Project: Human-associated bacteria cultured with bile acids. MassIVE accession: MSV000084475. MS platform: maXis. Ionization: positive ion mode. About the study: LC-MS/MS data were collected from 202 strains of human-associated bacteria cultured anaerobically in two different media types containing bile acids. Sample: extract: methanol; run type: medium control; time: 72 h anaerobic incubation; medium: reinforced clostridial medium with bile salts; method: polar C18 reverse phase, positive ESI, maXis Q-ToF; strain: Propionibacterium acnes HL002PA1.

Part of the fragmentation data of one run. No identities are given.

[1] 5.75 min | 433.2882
1. 431.2428, 999
2. 357.2724, 936
3. 413.2307, 595
4. 358.2728, 290
5. 395.2217, 198
6. 275.1911, 165
7. 161.1201, 156
8. 414.2320, 134
9. 215.1685, 118
10. 261.1755, 113
11. 175.1350, 108
12. 396.2375, 89
13. 195.1257, 86
14. 107.0683, 74

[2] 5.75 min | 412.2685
1. 357.2710, 999
2. 358.2765, 320
3. 161.1176, 132
4. 221.1418, 124
5. 321.2494, 107
6. 395.2142, 102
7. 195.1254, 102
8. 107.0679, 94
9. 119.0674, 83
10. 215.1659, 80
11. 243.2009, 76
12. 247.1636, 74
13. 235.1636, 68
14. 149.1147, 60

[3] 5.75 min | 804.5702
1. 415.2773, 999
2. 416.2810, 186
3. 433.2881, 176
4. 434.2919, 36
5. 357.2722, 36

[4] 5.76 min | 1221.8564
1. 829.5603, 999
2. 437.2611, 503
3. 830.5658, 453
4. 825.5448, 154
5. 438.2624, 141
6. 824.5458, 126
7. 831.5657, 125
8. 823.5411, 62
9. 826.5526, 49
10. 827.5410, 41
11. 439.2661, 31

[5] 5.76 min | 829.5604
1. 437.2610, 999
2. 437.1889, 509
3. 438.2617, 347
4. 829.5630, 316
5. 438.1921, 120
6. 415.2720, 115
7. 757.5263, 65
8. 439.1893, 51
9. 455.2728, 45
10. 357.2719, 44
11. 433.2937, 41
12. 416.2744, 33

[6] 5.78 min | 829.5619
1. 437.2601, 999
2. 437.1900, 509
3. 438.2635, 239
4. 438.1929, 143
5. 415.2773, 126
6. 829.5584, 96
7. 455.2733, 47
8. 416.2788, 42
9. 757.5282, 42
10. 439.2704, 37

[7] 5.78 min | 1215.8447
1. 823.5443, 999
2. 824.5465, 490
3. 829.5598, 259
4. 825.5499, 141
5. 437.2603, 125
6. 830.5667, 52
7. 431.2503, 34
8. 826.5507, 32

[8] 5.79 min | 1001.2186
1. 608.4202, 999
2. 608.9220, 738
3. 609.4197, 233
4. 357.2709, 137
5. 609.9307, 64
6. 823.5489, 59
7. 610.4220, 49
8. 599.4199, 43
9. 824.5524, 37

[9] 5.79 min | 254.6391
1. 225.1210, 999
2. 234.1284, 422
3. 197.0885, 411
4. 177.0723, 394
5. 170.0636, 354
6. 178.0791, 330
7. 198.0990, 316
8. 171.0717, 261
9. 217.0670, 243
10. 161.1205, 231
11. 95.0645, 223
12. 164.0627, 218
13. 184.0767, 209
14. 216.1160, 197

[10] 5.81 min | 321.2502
1. 321.2516, 999
2. 211.1387, 301
3. 107.0690, 266
4. 105.0535, 215
5. 217.1837, 185
6. 203.1666, 164
7. 145.0853, 162
8. 119.0703, 147
9. 159.1038, 134
10. 109.0841, 129
11. 131.0714, 129
12. 265.1812, 129
13. 108.0700, 124
14. 213.1559, 111

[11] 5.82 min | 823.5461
1. 823.5412, 999
2. 627.3898, 337
3. 437.2668, 316
4. 431.2574, 292
5. 415.2792, 221
6. 627.8980, 206
7. 628.3867, 167
8. 467.2741, 83
9. 416.2852, 78
10. 437.1917, 78
11. 433.2917, 75
12. 449.2621, 68
13. 432.2762, 51
14. 618.3956, 49

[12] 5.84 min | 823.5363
1. 823.5444, 999
2. 437.2616, 590
3. 449.2543, 459
4. 467.2637, 457
5. 431.2472, 379
6. 432.2440, 181
7. 450.2530, 139
8. 627.4033, 131
9. 415.2777, 110
10. 468.2672, 110
11. 618.3760, 105
12. 601.3784, 101
13. 618.9041, 87
14. 486.2783, 86

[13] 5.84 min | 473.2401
1. 415.2748, 999
2. 449.2544, 618
3. 416.2750, 430
4. 80.9288, 426
5. 431.2474, 344
6. 433.2896, 315
7. 413.2302, 260
8. 437.2635, 234
9. 140.0533, 176
10. 82.9239, 152
11. 383.1519, 150
12. 438.2690, 135
13. 200.9445, 126
14. 473.2343, 123

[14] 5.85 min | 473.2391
1. 415.2760, 999
2. 437.2601, 748
3. 431.2448, 697
4. 80.9276, 673
5. 449.2569, 521
6. 413.2264, 465
7. 395.2225, 430
8. 416.2744, 411
9. 432.2479, 246
10. 468.2654, 227
11. 450.2726, 166
12. 356.1725, 136
13. 450.7792, 136
14. 303.1183, 131

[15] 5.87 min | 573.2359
1. 437.2594, 999
2. 438.2647, 171
3. 505.2496, 154
4. 431.2455, 134
5. 185.1206, 113
6. 467.2668, 107
7. 416.8248, 87
8. 233.1093, 79
9. 485.2148, 77
10. 449.2414, 74
11. 457.2787, 72
12. 506.2552, 72
13. 120.0623, 71
14. 254.9476, 71

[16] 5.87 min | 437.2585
1. 437.2573, 999
2. 357.2746, 308
3. 215.1693, 263
4. 419.2412, 200
5. 161.1178, 183
6. 184.8828, 183
7. 229.1844, 115
8. 181.1093, 108
9. 218.2097, 105
10. 251.1199, 103
11. 275.1832, 103
12. 220.1461, 100
13. 435.2440, 100
14. 211.1358, 98

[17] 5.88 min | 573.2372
1. 437.2567, 999
2. 438.2706, 252
3. 570.3156, 115
4. 478.6526, 99
5. 505.2516, 94
6. 390.0813, 87
7. 431.2520, 86
8. 536.1426, 77
9. 164.9176, 76
10. 178.9511, 76
11. 410.0876, 72
12. 317.7834, 69
13. 232.9003, 67
14. 315.0134, 61

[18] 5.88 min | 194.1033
1. 135.0275, 999
2. 107.0312, 609
3. 107.0665, 139
4. 124.0963, 107
5. 154.0568, 94
6. 85.9273, 83
7. 93.0500, 81
8. 95.0665, 74
9. 95.0271, 72
10. 120.0634, 56
11. 109.9844, 45

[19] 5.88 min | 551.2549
1. 437.2603, 999
2. 438.2612, 453
3. 505.2464, 261
4. 439.2698, 91
5. 455.2838, 85
6. 357.2706, 79
7. 500.1703, 79
8. 347.0320, 77
9. 453.2607, 74
10. 450.2532, 72
11. 217.0872, 67
12. 432.2480, 67
13. 192.9272, 65
14. 438.3163, 57

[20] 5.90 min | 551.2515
1. 437.2594, 999
2. 158.9485, 182
3. 438.2646, 143
4. 505.2452, 125
5. 431.2436, 102
6. 303.7009, 85
7. 378.1539, 78
8. 82.9282, 73
9. 533.0248, 71
10. 438.1920, 62
11. 516.2167, 56
12. 194.9895, 52
13. 84.0245, 49
14. 436.2477, 49

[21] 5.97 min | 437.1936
1. 437.1891, 999
2. 93.0503, 146
3. 220.9114, 146
4. 234.9206, 138
5. 216.8578, 127
6. 86.0791, 121
7. 160.9722, 121
8. 90.9598, 110
9. 153.0344, 107
10. 175.1332, 107
11. 83.0376, 102
12. 272.8253, 99
13. 249.8999, 91
14. 262.9641, 91

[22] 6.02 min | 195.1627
1. 135.0279, 999
2. 107.0316, 425
3. 136.0346, 147
4. 139.0964, 120
5. 94.0502, 115
6. 98.0441, 106
7. 108.0355, 106
8. 103.0387, 79
9. 154.0570, 73
10. 181.0829, 70
11. 124.0741, 62
12. 84.9419, 57
13. 178.0760, 56
14. 105.0285, 49

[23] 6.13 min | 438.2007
1. 128.9370, 999
2. 278.9243, 742
3. 137.0411, 727
4. 254.8955, 712
5. 287.9349, 712
6. 186.0780, 697
7. 188.9095, 681
8. 431.2287, 606
9. 245.1591, 575
10. 438.2071, 515
11. 287.1190, 469
12. 166.9260, 439
13. 202.1476, 424
14. 278.9830, 424

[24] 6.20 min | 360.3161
1. 358.3612, 999
2. 90.9603, 280
3. 88.0592, 261
4. 106.0682, 226
5. 360.3146, 219
6. 340.3452, 205
7. 356.8386, 138
8. 158.9517, 126
9. 177.1159, 124
10. 230.1588, 107
11. 276.1888, 107
12. 282.0474, 107
13. 290.2120, 103
14. 107.0693, 96

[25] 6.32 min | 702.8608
1. 226.9410, 999
2. 158.9521, 164
3. 296.8748, 160
4. 678.8118, 135
5. 294.8515, 113
6. 128.9353, 100
7. 266.9749, 98
8. 277.0951, 93
9. 242.9318, 89
10. 361.3153, 89
11. 295.9311, 84
12. 264.9182, 80
13. 457.0754, 80
14. 177.0386, 78

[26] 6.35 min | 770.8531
1. 437.1859, 999
2. 226.9388, 819
3. 158.9532, 233
4. 438.1909, 202
5. 200.9413, 180
6. 298.9607, 134
7. 646.7385, 129
8. 760.0796, 124
9. 123.0218, 121
10. 768.5525, 114
11. 294.8752, 109
12. 563.2300, 106
13. 430.9177, 101
14. 726.8054, 99

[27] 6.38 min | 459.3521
1. 459.3536, 999
2. 200.9352, 134
3. 413.2095, 126
4. 146.9923, 118
5. 311.2812, 102
6. 138.9671, 94
7. 285.2133, 94
8. 184.8745, 91
9. 323.1342, 91
10. 249.0994, 88
11. 202.8853, 83
12. 322.2534, 83
13. 202.0424, 75
14. 284.2430, 75

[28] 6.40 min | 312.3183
1. 312.3190, 999
2. 102.0716, 230
3. 81.0477, 99
4. 162.0719, 92
5. 231.1082, 92
6. 225.1194, 90
7. 229.0987, 90
8. 120.0161, 87
9. 171.0475, 77
10. 210.1148, 77
11. 237.1363, 58

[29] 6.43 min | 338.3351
1. 83.0658, 999
2. 95.0671, 949
3. 97.0826, 776
4. 121.0834, 739
5. 135.1011, 703
6. 109.0837, 575
7. 97.0461, 551
8. 81.0497, 546
9. 111.0989, 543
10. 114.0738, 501
11. 107.0677, 487
12. 338.3339, 461
13. 163.1343, 348
14. 93.0510, 322

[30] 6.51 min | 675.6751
1. 200.9404, 999
2. 336.9201, 149
3. 184.0646, 100
4. 97.0821, 86
5. 90.9560, 80
6. 404.9039, 71
7. 128.9337, 69
8. 338.3465, 67
9. 98.0912, 66
10. 226.9444, 63
11. 338.2297, 62
12. 95.0646, 61
13. 174.9417, 56
14. 198.0389, 55

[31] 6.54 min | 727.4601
1. 727.4588, 999
2. 624.8672, 120
3. 388.8433, 104
4. 386.7636, 98
5. 226.9283, 90
6. 389.0520, 90
7. 390.8741, 85
8. 430.9092, 79
9. 552.8631, 79
10. 642.3103, 77
11. 320.8570, 75
12. 456.8551, 75
13. 140.9412, 73
14. 389.8463, 69

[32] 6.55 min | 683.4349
1. 683.4371, 999
2. 226.9420, 136
3. 346.1527, 89
4. 420.8590, 84
5. 280.9151, 76
6. 252.8619, 69
7. 90.9552, 67
8. 137.1166, 66
9. 681.5065, 66
10. 462.8932, 61
11. 597.3435, 61
12. 165.0759, 59
13. 341.0264, 59
14. 175.0174, 57

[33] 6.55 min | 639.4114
1. 639.4131, 999
2. 352.9190, 168
3. 300.2201, 115
4. 399.0345, 106
5. 200.9399, 102
6. 553.2961, 102
7. 423.0012, 99
8. 174.9423, 95
9. 163.1345, 91
10. 358.1419, 88
11. 161.9603, 84
12. 301.1698, 84
13. 80.9314, 75
14. 262.8484, 75

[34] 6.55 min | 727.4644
1. 727.4587, 999
2. 252.8589, 201
3. 158.9495, 138
4. 226.9444, 129
5. 320.8562, 110
6. 90.9583, 104
7. 344.1003, 91
8. 177.1482, 87
9. 256.2281, 87
10. 387.9936, 82
11. 303.0126, 76
12. 254.8693, 74
13. 723.4432, 74
14. 127.1264, 72

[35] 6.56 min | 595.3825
1. 595.3824, 999
2. 200.9405, 197
3. 213.0456, 122
4. 184.8750, 110
5. 216.9330, 106
6. 252.8821, 87
7. 128.9401, 84
8. 312.3079, 82
9. 157.0509, 77
10. 501.1203, 74
11. 252.8520, 71
12. 359.3853, 69
13. 377.2358, 68
14. 371.9853, 63

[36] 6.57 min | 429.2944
1. 90.9579, 999
2. 429.2934, 942
3. 158.9497, 501
4. 226.9374, 114
5. 427.2987, 104
6. 175.0199, 63
7. 161.1191, 62
8. 185.1376, 62
9. 170.9509, 54
10. 385.1646, 42
11. 177.1097, 40
12. 295.1184, 40
13. 371.2926, 39

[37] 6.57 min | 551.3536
1. 551.3578, 999
2. 437.2701, 191
3. 200.9366, 99
4. 219.0784, 91
5. 375.2797, 88
6. 549.3797, 81
7. 165.0365, 72
8. 327.1861, 72
9. 141.0533, 67
10. 430.2990, 67
11. 415.1523, 65
12. 186.0627, 64
13. 284.2569, 64
14. 463.3058, 64

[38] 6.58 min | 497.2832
1. 429.2929, 999
2. 90.9576, 545
3. 430.2980, 407
4. 158.9466, 245
5. 447.3040, 204
6. 226.9407, 174
7. 448.3078, 95
8. 83.0400, 72
9. 186.1460, 58
10. 313.1650, 50
11. 294.8527, 44
12. 431.3092, 43
13. 86.0759, 41
14. 363.0703, 41

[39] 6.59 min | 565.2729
1. 429.2950, 999
2. 447.3034, 456
3. 90.9574, 402
4. 430.3032, 353
5. 226.9441, 274
6. 158.9512, 196
7. 497.2794, 130
8. 562.3539, 112
9. 184.8731, 92
10. 448.3100, 84
11. 162.8900, 83
12. 498.2797, 81
13. 431.3092, 78
14. 294.8634, 76

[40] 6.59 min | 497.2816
1. 429.2955, 999
2. 90.9565, 947
3. 430.2943, 475
4. 447.3054, 267
5. 158.9490, 184
6. 226.9453, 153
7. 448.3120, 114
8. 431.3125, 91
9. 369.2001, 79
10. 91.9625, 74
11. 453.0890, 60
12. 222.1092, 54
13. 204.9976, 52
14. 317.1978, 49

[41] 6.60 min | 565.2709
1. 429.2912, 999
2. 90.9571, 328
3. 158.9484, 280
4. 430.2929, 258
5. 447.3005, 199
6. 226.9412, 134
7. 562.4108, 98
8. 431.3010, 82
9. 448.3139, 81
10. 162.8894, 70
11. 563.0290, 64
12. 421.3339, 61
13. 497.2845, 60
14. 495.2653, 54

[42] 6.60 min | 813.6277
1. 371.2882, 999
2. 372.2897, 411
3. 200.9433, 232
4. 226.9398, 184
5. 289.2127, 152
6. 336.9223, 138
7. 321.2465, 125
8. 339.2585, 113
9. 184.0593, 108
10. 235.1617, 86
11. 362.9208, 76
12. 203.1367, 72
13. 429.2832, 68
14. 499.1739, 67

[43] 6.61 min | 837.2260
1. 226.9407, 999
2. 429.2954, 682
3. 430.2966, 256
4. 362.9182, 182
5. 447.3001, 164
6. 200.9439, 129
7. 158.9457, 115
8. 294.9292, 90
9. 430.9127, 84
10. 582.8906, 63
11. 227.9398, 60
12. 338.2722, 49
13. 640.8500, 49
14. 470.3240, 42

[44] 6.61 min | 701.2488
1. 226.9406, 999
2. 158.9484, 206
3. 360.3153, 135
4. 362.9186, 105
5. 361.3205, 94
6. 429.3055, 59
7. 284.2663, 51
8. 430.2979, 51
9. 497.2956, 50
10. 90.9563, 48
11. 294.8525, 46
12. 348.2337, 43
13. 252.8663, 42
14. 294.9298, 42

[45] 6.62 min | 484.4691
1. 283.2524, 999
2. 228.2210, 951
3. 484.4691, 502
4. 255.2201, 282
5. 256.2550, 265
6. 80.9271, 244
7. 88.0558, 194
8. 284.2870, 177
9. 246.2340, 156
10. 229.2225, 134
11. 255.8844, 108
12. 438.2668, 105
13. 102.0732, 103
14. 312.2893, 91

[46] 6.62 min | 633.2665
1. 226.9374, 999
2. 158.9484, 774
3. 90.9575, 772
4. 294.8588, 247
5. 323.9576, 176
6. 226.8698, 116
7. 390.2139, 107
8. 334.2122, 105
9. 591.2117, 103
10. 542.7482, 96
11. 134.9853, 92
12. 567.9465, 90
13. 322.9128, 88
14. 360.3137, 84

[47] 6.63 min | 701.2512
1. 226.9405, 999
2. 158.9503, 376
3. 360.3199, 252
4. 362.9158, 208
5. 90.9583, 172
6. 429.2926, 105
7. 184.0612, 96
8. 200.9360, 68
9. 524.6994, 67
10. 311.9539, 62
11. 555.3859, 59
12. 184.8748, 58
13. 293.1978, 58
14. 361.3260, 58

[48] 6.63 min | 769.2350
1. 226.9397, 999
2. 429.2925, 306
3. 362.9215, 221
4. 158.9496, 168
5. 90.9569, 161
6. 430.2882, 127
7. 360.3254, 57
8. 207.1421, 52
9. 625.5034, 49
10. 447.3031, 48
11. 499.8228, 48
12. 256.9515, 43
13. 526.9326, 43
14. 420.8818, 41

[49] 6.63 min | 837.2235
1. 429.2952, 999
2. 226.9392, 783
3. 362.9213, 275
4. 430.2921, 256
5. 430.9123, 112
6. 431.3128, 77
7. 498.9001, 74
8. 448.2986, 71
9. 447.2948, 68
10. 227.9365, 63
11. 771.0291, 57
12. 432.9440, 52
13. 158.9451, 50
14. 389.1859, 48

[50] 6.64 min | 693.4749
1. 693.4787, 999
2. 360.3164, 320
3. 158.9485, 287
4. 216.9085, 247
5. 226.9414, 216
6. 348.8897, 119
7. 673.4888, 107
8. 83.0377, 99
9. 218.9120, 99
10. 556.9135, 97
11. 561.2571, 95
12. 374.2988, 89
13. 157.0689, 87
14. 425.1128, 87

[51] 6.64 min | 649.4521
1. 649.4529, 999
2. 537.1712, 150
3. 174.9394, 143
4. 107.9508, 141
5. 271.1209, 128
6. 193.0387, 126
7. 480.2914, 113
8. 509.6558, 111
9. 355.0698, 101
10. 226.9411, 99
11. 310.9154, 99
12. 128.9337, 96
13. 135.0664, 96
14. 243.9289, 96

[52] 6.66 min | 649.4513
1. 649.4496, 999
2. 184.8763, 165
3. 83.0422, 123
4. 311.1324, 99
5. 317.2064, 99
6. 336.1395, 97
7. 144.9670, 95
8. 174.9581, 90
9. 327.8211, 90
10. 436.8122, 90
11. 175.0195, 88
12. 379.2408, 86
13. 404.9024, 86
14. 189.0039, 81

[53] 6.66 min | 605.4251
1. 200.9397, 999
2. 605.4268, 833
3. 90.9590, 159
4. 128.9374, 157
5. 226.9449, 130
6. 336.9124, 103
7. 404.9193, 91
8. 161.0063, 87
9. 438.2023, 84
10. 491.9225, 80
11. 253.8703, 77
12. 307.0927, 75
13. 343.2267, 71
14. 354.2799, 71

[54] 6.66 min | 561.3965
1. 561.4016, 999
2. 429.2959, 273
3. 226.9365, 198
4. 91.0333, 110
5. 90.9555, 98
6. 531.3307, 98
7. 213.0396, 91
8. 310.8921, 86
9. 448.2976, 86
10. 358.1396, 84
11. 559.5016, 84
12. 364.8174, 82
13. 497.3383, 77
14. 498.2706, 77

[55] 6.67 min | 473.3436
1. 473.3377, 999
2. 200.9369, 513
3. 158.9459, 81
4. 252.8635, 77
5. 256.2544, 77
6. 471.3050, 71
7. 213.0278, 68
8. 409.0765, 68
9. 174.9440, 64
10. 345.2305, 64
11. 173.0616, 59
12. 431.3002, 59
13. 318.2259, 57
14. 202.9401, 53

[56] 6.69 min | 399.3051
1. 399.3037, 999
2. 95.0666, 109
3. 237.0972, 109
4. 128.9448, 99
5. 233.1019, 90
6. 363.1143, 90
7. 231.0706, 82
8. 84.0226, 80
9. 150.1234, 72
10. 287.1153, 69
11. 179.0887, 67
12. 364.7876, 46

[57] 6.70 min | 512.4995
1. 283.2548, 999
2. 256.2579, 655
3. 128.9357, 210
4. 158.9502, 164
5. 242.8384, 149
6. 274.2778, 145
7. 354.8286, 105
8. 174.9376, 99
9. 352.8265, 99
10. 97.0773, 94
11. 255.2231, 90
12. 341.1981, 85
13. 90.9548, 83
14. 250.1678, 83

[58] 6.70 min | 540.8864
1. 200.9406, 999
2. 256.2569, 373
3. 311.2807, 149
4. 294.8546, 106
5. 184.8733, 102
6. 226.8655, 100
7. 284.2914, 96
8. 128.9429, 84
9. 358.7615, 80
10. 538.5319, 79
11. 257.0682, 77
12. 312.2919, 71
13. 538.3469, 68
14. 299.0608, 67

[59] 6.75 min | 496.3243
1. 158.9497, 999
2. 226.9399, 943
3. 90.9578, 695
4. 496.3282, 325
5. 83.0415, 207
6. 357.1514, 161
7. 493.2229, 159
8. 330.0558, 132
9. 438.2311, 128
10. 212.2267, 118
11. 430.2958, 112
12. 360.8745, 101
13. 358.1463, 97
14. 319.1252, 91

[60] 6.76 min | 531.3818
1. 531.3798, 999
2. 90.9571, 252
3. 194.9225, 112
4. 201.9407, 110
5. 529.3264, 92
6. 138.0401, 87
7. 486.4251, 87
8. 83.0404, 85
9. 304.8578, 76
10. 200.9393, 73
11. 364.7957, 71
12. 409.2202, 67
13. 158.9469, 62
14. 226.9435, 62

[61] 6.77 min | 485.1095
1. 485.1055, 999
2. 283.2565, 559
3. 135.1036, 415
4. 90.9597, 389
5. 437.2407, 312
6. 158.9503, 277
7. 438.2626, 261
8. 399.2125, 241
9. 184.8778, 215
10. 439.2757, 215
11. 255.2187, 210
12. 311.2972, 205
13. 257.0653, 195
14. 285.2943, 195

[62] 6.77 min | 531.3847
1. 531.3857, 999
2. 158.9461, 180
3. 200.9373, 155
4. 90.9566, 101
5. 95.0654, 90
6. 529.3997, 73
7. 325.1745, 67
8. 184.8751, 66
9. 191.1291, 63
10. 323.0398, 63
11. 284.8268, 61
12. 392.3109, 58
13. 529.6186, 58
14. 158.0813, 54

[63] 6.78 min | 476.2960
1. 476.2943, 999
2. 474.2801, 188
3. 473.3419, 75
4. 420.2268, 40
5. 418.2123, 34
6. 474.3560, 26
7. 254.9814, 19
8. 409.1985, 18
9. 163.0736, 16
10. 184.8731, 16
11. 277.1292, 16
12. 315.2155, 16
13. 389.1875, 16
14. 421.2328, 16

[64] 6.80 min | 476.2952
1. 476.2937, 999
2. 474.2748, 208
3. 473.3495, 149
4. 420.2300, 92
5. 212.1930, 81
6. 418.2112, 67
7. 240.2207, 55
8. 195.0912, 44
9. 387.1985, 44
10. 179.0041, 42
11. 474.3457, 42
12. 250.1767, 41
13. 266.1611, 41
14. 298.1338, 41

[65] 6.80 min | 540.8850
1. 200.9396, 999
2. 256.2519, 331
3. 407.2416, 266
4. 311.2867, 145
5. 283.2518, 123
6. 284.2842, 102
7. 476.2851, 102
8. 395.2537, 82
9. 312.2928, 77
10. 336.9228, 53
11. 224.8708, 52
12. 408.2270, 52
13. 226.8629, 47
14. 186.8720, 44

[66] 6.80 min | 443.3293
1. 443.3261, 999
2. 128.9378, 129
3. 198.9459, 127
4. 259.1153, 127
5. 140.0444, 115
6. 385.2270, 109
7. 123.0253, 105
8. 255.1577, 94
9. 441.2921, 82
10. 187.0240, 80
11. 374.2307, 68
12. 403.3200, 66
13. 332.9500, 64
14. 374.1680, 64

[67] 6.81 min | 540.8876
1. 200.9392, 999
2. 407.2342, 397
3. 256.2553, 344
4. 311.2881, 236
5. 284.2851, 148
6. 395.2487, 133
7. 226.9382, 132
8. 283.2552, 119
9. 158.9503, 115
10. 184.8835, 110
11. 476.2895, 97
12. 312.3018, 89
13. 88.0599, 61
14. 268.9283, 60

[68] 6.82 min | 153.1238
1. 153.1240, 999
2. 96.0630, 125
3. 98.0641, 106
4. 97.0668, 86
5. 111.0733, 68
6. 125.0872, 60
7. 132.0565, 38
8. 109.0582, 37
9. 151.0177, 30

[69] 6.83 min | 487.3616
1. 487.3589, 999
2. 83.0414, 102
3. 228.2251, 101
4. 90.9587, 95
5. 362.1604, 74
6. 485.0962, 74
7. 198.1653, 71
8. 226.9382, 68
9. 306.2760, 66
10. 158.9488, 62
11. 180.9258, 60
12. 485.1764, 57
13. 485.7530, 57
14. 80.9212, 56

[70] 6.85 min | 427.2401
1. 158.9502, 999
2. 90.9563, 925
3. 357.1398, 162
4. 226.9407, 156
5. 427.2436, 149
6. 121.0893, 115
7. 184.8764, 115
8. 121.0247, 95
9. 315.1091, 95
10. 167.1004, 91
11. 203.0961, 76
12. 186.2093, 72
13. 316.1118, 61
14. 169.0209, 59

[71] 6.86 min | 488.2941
1. 488.2923, 999
2. 432.2318, 429
3. 90.9574, 155
4. 269.0774, 127
5. 158.9503, 119
6. 284.8033, 108
7. 148.9166, 82
8. 418.9848, 82
9. 378.2475, 80
10. 425.2891, 71
11. 160.1006, 68
12. 238.1028, 66
13. 241.1490, 66
14. 285.2666, 65

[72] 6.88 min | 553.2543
1. 553.2536, 999
2. 419.1780, 102
3. 550.6197, 94
4. 551.6371, 46
5. 128.9374, 33
6. 90.9594, 30
7. 437.2644, 30
8. 550.5368, 27
9. 83.0427, 23
10. 151.0221, 21
11. 421.1949, 21
12. 237.1156, 20
13. 268.2936, 20
14. 95.0255, 20

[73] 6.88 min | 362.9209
1. 90.9570, 999
2. 158.9483, 206
3. 226.9378, 103
4. 361.2324, 59
5. 91.9599, 54
6. 361.1669, 53
7. 323.0313, 43
8. 344.0270, 39
9. 347.1887, 39
10. 287.0159, 37
11. 361.2675, 36
12. 161.0038, 35
13. 193.0623, 32

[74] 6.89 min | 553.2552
1. 553.2551, 999
2. 419.1851, 82
3. 550.6304, 81
4. 551.6230, 71
5. 437.2629, 42
6. 83.0420, 41
7. 311.2811, 37
8. 158.9508, 30
9. 237.0719, 25
10. 551.3599, 24
11. 119.0696, 24
12. 310.9230, 23
13. 158.8094, 23
14. 150.9187, 22

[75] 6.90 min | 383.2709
1. 383.2716, 999
2. 184.8743, 134
3. 132.0852, 117
4. 201.0783, 112
5. 117.0535, 110
6. 246.0627, 100
7. 136.0198, 85
8. 370.1549, 83
9. 193.0312, 78
10. 195.0804, 78
11. 324.3045, 76
12. 319.1696, 54

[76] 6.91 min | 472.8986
1. 471.3242, 999
2. 200.9399, 731
3. 158.9482, 125
4. 320.1812, 91
5. 375.2480, 91
6. 201.9539, 89
7. 210.1138, 87
8. 399.2907, 87
9. 438.7738, 85
10. 336.0842, 78
11. 341.1168, 76
12. 361.8845, 76
13. 466.8744, 71
14. 470.3123, 65

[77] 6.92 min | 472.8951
1. 471.3316, 999
2. 200.9387, 895
3. 158.9489, 135
4. 403.1713, 119
5. 170.9463, 116
6. 128.9370, 111
7. 184.8750, 109
8. 289.1722, 106
9. 133.0459, 102
10. 259.1301, 102
11. 384.7655, 99
12. 413.2665, 99
13. 226.9393, 97
14. 417.2204, 97

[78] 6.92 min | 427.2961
1. 90.9568, 999
2. 427.3007, 786
3. 158.9500, 585
4. 425.2867, 313
5. 167.0930, 195
6. 226.9388, 172
7. 153.0830, 86
8. 127.0920, 83
9. 357.1488, 78
10. 412.0923, 71
11. 325.1680, 69
12. 315.1092, 68
13. 97.0822, 61
14. 184.8758, 58

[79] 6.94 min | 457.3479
1. 457.3483, 999
2. 184.8753, 256
3. 323.1521, 179
4. 389.2111, 163
5. 437.3831, 149
6. 403.3197, 133
7. 184.9676, 115
8. 90.9563, 112
9. 160.0276, 101
10. 226.1725, 101
11. 136.0510, 99
12. 224.0792, 91
13. 250.1647, 91
14. 256.2590, 91

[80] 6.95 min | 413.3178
1. 413.3167, 999
2. 343.1587, 127
3. 211.0240, 103
4. 371.1572, 103
5. 358.1489, 101
6. 130.0368, 97
7. 80.9265, 91
8. 147.0933, 87
9. 180.0112, 85
10. 82.9241, 83
11. 179.8377, 79
12. 119.0617, 75
13. 180.9803, 75
14. 118.9535, 73

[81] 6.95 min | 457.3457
1. 457.3445, 999
2. 184.8765, 430
3. 252.8724, 142
4. 87.9559, 127
5. 399.1178, 114
6. 119.0696, 112
7. 270.1979, 107
8. 243.1012, 102
9. 399.2074, 97
10. 90.9551, 92
11. 111.0243, 92
12. 232.2411, 92
13. 394.2139, 89
14. 224.9267, 87

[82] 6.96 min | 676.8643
1. 200.9410, 999
2. 336.9169, 230
3. 226.9419, 73
4. 404.9172, 39
5. 90.9562, 34

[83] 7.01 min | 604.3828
1. 604.3827, 999
2. 200.9399, 214
3. 548.3180, 70
4. 549.3228, 56
5. 602.3672, 52
6. 474.2493, 34
7. 226.9414, 32
8. 90.9588, 19
9. 437.1890, 14
10. 233.9225, 12
11. 601.4713, 12
12. 232.9759, 12
13. 268.9285, 12
14. 218.9169, 11

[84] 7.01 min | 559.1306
1. 559.1281, 999
2. 158.9485, 135
3. 80.9289, 127
4. 90.9586, 84
5. 200.9397, 82
6. 216.9150, 55
7. 512.8505, 54
8. 218.9083, 53
9. 423.1509, 50
10. 357.1369, 48
11. 285.0045, 46
12. 251.1092, 44
13. 148.9396, 42
14. 283.2615, 39

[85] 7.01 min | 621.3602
1. 621.3604, 999
2. 521.3030, 128
3. 226.9416, 112
4. 619.4010, 93
5. 90.9579, 87
6. 200.9429, 77
7. 540.0074, 73
8. 479.0052, 62
9. 519.2864, 48
10. 125.9829, 46
11. 284.8052, 46
12. 295.2294, 46
13. 499.3158, 44
14. 445.9768, 42

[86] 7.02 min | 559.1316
1. 559.1315, 999
2. 158.9494, 88
3. 226.9409, 87
4. 216.9101, 47
5. 128.9376, 42
6. 301.2048, 32
7. 311.2876, 32
8. 299.0714, 29
9. 158.9760, 26
10. 288.0088, 24
11. 177.0728, 23
12. 223.0572, 22
13. 218.9111, 22
14. 357.0587, 22

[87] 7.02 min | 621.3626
1. 621.3672, 999
2. 539.9967, 125
3. 521.3160, 102
4. 158.9527, 90
5. 83.0409, 86
6. 519.2941, 84
7. 477.9901, 61
8. 618.3809, 59
9. 619.4396, 56
10. 226.9407, 53
11. 496.4896, 48
12. 336.9239, 47
13. 275.1273, 44
14. 311.2832, 44

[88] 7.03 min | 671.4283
1. 407.2348, 999
2. 360.2084, 758
3. 200.9394, 673
4. 604.3867, 592
5. 671.4249, 555
6. 605.3902, 325
7. 668.5306, 159
8. 361.2082, 149
9. 669.4624, 114
10. 408.2430, 108
11. 409.2461, 98
12. 603.3790, 89
13. 158.9478, 86
14. 151.0516, 79
